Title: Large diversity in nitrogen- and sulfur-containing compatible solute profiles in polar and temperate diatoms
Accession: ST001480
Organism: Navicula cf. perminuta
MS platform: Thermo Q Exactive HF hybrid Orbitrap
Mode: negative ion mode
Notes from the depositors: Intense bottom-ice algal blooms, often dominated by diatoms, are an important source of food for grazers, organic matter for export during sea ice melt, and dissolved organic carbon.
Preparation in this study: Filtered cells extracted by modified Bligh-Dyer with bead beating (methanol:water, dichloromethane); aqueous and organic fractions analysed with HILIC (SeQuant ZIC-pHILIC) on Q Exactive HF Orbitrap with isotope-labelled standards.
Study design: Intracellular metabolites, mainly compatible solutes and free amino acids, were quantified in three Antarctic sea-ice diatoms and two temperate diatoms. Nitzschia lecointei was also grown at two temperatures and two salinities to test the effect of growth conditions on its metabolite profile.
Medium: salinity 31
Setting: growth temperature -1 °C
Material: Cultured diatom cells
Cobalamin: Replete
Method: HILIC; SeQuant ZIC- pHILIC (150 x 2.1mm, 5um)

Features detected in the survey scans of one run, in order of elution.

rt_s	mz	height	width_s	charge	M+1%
1222	183.067	2.0e5	24	-	-
1222	188.057	2.0e5	31	-	-
1222	108.056	2.0e5	19	-	-
1222	72.008	1.9e5	53	-	-
1222	205.073	1.9e5	56	-	-
1222	204.089	1.7e5	14	-	-
1222	180.077	1.6e5	7	-	-
1222	60.978	1.6e5	5	-	-
1222	156.056	1.5e5	7	-	-
1222	203.057	1.5e5	10	-	-
1222	104.024	1.3e5	15	-	-
1222	165.041	1.1e5	10	-	-
1223	189.078	5.3e5	11	-	-
1223	144.056	3.8e5	9	-	-
1223	202.073	3.5e5	22	-	-
1223	190.073	3.0e5	8	-	-
1223	84.019	2.1e5	10	-	-
1223	203.094	2.0e5	9	-	-
1223	161.083	2.0e5	19	-	-
1223	185.083	1.9e5	16	-	-
1223	176.046	1.8e5	10	-	-
1223	191.093	1.8e5	9	-	-
1223	176.057	1.4e5	11	-	-
1223	243.100	1.1e5	11	-	-
1223	113.023	9.0e4	5	-	-
1224	61.010	2.3e5	8	-	-
1224	210.078	1.8e5	27	-	-
1224	206.163	1.5e5	14	-	-
1225	121.040	6.5e5	15	-	-
1225	177.078	4.3e5	20	-	-
1225	61.027	3.3e5	21	-	-
1225	179.057	2.8e5	10	-	-
1225	135.055	2.7e5	23	-	-
1225	151.062	2.4e5	7	-	-
1225	135.030	1.9e5	24	-	-
1225	177.041	1.8e5	16	-	-
1225	133.059	1.7e5	28	-	-
1225	119.060	1.6e5	24	-	-
1225	141.030	1.6e5	19	-	-
1225	100.003	1.6e5	10	-	-
